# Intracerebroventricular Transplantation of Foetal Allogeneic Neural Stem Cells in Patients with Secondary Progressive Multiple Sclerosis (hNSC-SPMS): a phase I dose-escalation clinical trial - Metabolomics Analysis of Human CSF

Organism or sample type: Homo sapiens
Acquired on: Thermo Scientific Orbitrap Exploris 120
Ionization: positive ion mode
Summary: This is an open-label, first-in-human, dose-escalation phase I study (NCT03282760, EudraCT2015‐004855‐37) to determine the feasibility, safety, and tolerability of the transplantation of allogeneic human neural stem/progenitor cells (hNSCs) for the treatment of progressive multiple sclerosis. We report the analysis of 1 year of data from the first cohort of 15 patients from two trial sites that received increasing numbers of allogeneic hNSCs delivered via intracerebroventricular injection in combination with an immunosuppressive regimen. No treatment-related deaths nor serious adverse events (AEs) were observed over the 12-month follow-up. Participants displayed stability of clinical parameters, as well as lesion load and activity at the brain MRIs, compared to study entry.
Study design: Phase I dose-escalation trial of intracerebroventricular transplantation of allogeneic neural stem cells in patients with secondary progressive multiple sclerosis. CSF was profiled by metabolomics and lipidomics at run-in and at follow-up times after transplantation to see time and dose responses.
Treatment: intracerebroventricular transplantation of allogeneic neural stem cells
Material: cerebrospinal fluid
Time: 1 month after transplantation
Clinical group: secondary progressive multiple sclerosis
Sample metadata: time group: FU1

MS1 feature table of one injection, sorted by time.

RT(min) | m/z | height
2.97 | 687.167 | 1.7e5
2.97 | 813.621 | 1.1e5
2.97 | 584.474 | 8.4e4
2.97 | 775.157 | 8.0e4
2.97 | 597.117 | 6.6e4
2.97 | 141.102 | 5.5e4
2.97 | 771.070 | 1.4e5
2.97 | 158.096 | 9.9e4
2.97 | 685.187 | 9.9e4
2.97 | 261.131 | 8.1e4
2.97 | 798.184 | 7.6e4
2.98 | 429.089 | 3.7e5
2.98 | 447.100 | 2.6e5
2.98 | 247.167 | 2.5e5
2.98 | 540.447 | 1.8e5
2.98 | 294.939 | 1.7e5
2.98 | 545.403 | 1.4e5
2.98 | 797.183 | 8.5e4
2.98 | 686.188 | 8.1e4
2.98 | 792.228 | 7.7e4
2.98 | 383.204 | 5.5e4
2.98 | 930.541 | 5.3e4
2.98 | 670.157 | 1.2e5
2.98 | 725.123 | 9.6e4
2.98 | 357.049 | 7.6e4
2.98 | 100.076 | 7.1e4
2.98 | 785.085 | 6.8e4
2.98 | 731.131 | 6.7e4
2.99 | 733.226 | 7.6e4
2.99 | 124.087 | 5.2e5
2.99 | 113.071 | 3.9e5
2.99 | 87.092 | 1.1e5
2.99 | 297.290 | 1.0e5
2.99 | 110.522 | 5.7e4
3.00 | 501.377 | 2.7e5
3.00 | 496.421 | 2.1e5
3.00 | 784.078 | 1.5e5
3.00 | 488.109 | 1.1e5
3.00 | 110.020 | 5.4e5
3.00 | 158.964 | 4.9e5
3.00 | 105.954 | 4.5e5
3.00 | 88.076 | 6.5e4
3.00 | 810.092 | 5.8e4
3.01 | 480.157 | 3.3e5
3.01 | 794.061 | 2.5e5
3.01 | 614.143 | 1.0e5
3.01 | 457.350 | 5.3e5
3.01 | 619.099 | 2.0e5
3.01 | 452.395 | 1.8e5
3.01 | 770.062 | 1.2e5
3.01 | 216.923 | 8.0e4
3.01 | 597.117 | 5.4e4
3.02 | 413.324 | 6.0e5
3.02 | 408.368 | 3.0e5
3.02 | 391.342 | 6.3e4
3.02 | 795.069 | 3.1e5
3.02 | 426.218 | 2.9e5
3.02 | 845.113 | 1.2e5
3.02 | 247.242 | 7.3e4
3.02 | 770.605 | 5.9e4
3.02 | 265.253 | 4.1e5
3.02 | 840.158 | 1.9e5
3.02 | 842.156 | 1.2e5
3.02 | 455.334 | 8.5e4
3.02 | 835.667 | 5.9e4
3.02 | 942.542 | 5.6e4
3.03 | 369.298 | 3.8e5
3.03 | 364.342 | 1.2e5
3.03 | 695.097 | 5.2e4
3.03 | 113.071 | 5.2e5
3.03 | 124.087 | 4.4e5
3.03 | 100.112 | 6.7e4
3.03 | 773.589 | 5.9e4
3.04 | 114.074 | 5.4e5
3.04 | 523.098 | 4.4e5
3.04 | 794.207 | 3.3e5
3.04 | 745.155 | 3.0e5
3.04 | 579.106 | 1.6e5
3.04 | 795.609 | 1.4e5
3.04 | 762.181 | 1.0e5
3.04 | 789.620 | 8.9e4
3.04 | 785.653 | 6.9e4
3.04 | 475.004 | 6.8e4
3.04 | 595.137 | 8.9e5
3.04 | 657.112 | 3.0e5
3.04 | 841.158 | 1.4e5
3.04 | 725.099 | 1.4e5
3.04 | 613.148 | 1.2e5
3.04 | 727.144 | 1.1e5
3.04 | 836.616 | 8.1e4
3.04 | 546.114 | 7.8e4
3.04 | 618.153 | 6.5e4
3.04 | 375.064 | 5.7e4
3.04 | 563.074 | 5.7e4
3.04 | 639.101 | 5.6e4
3.05 | 799.163 | 4.6e5
3.05 | 711.128 | 2.4e5
3.05 | 706.173 | 1.9e5
3.05 | 764.160 | 1.7e5
3.05 | 778.212 | 1.5e5
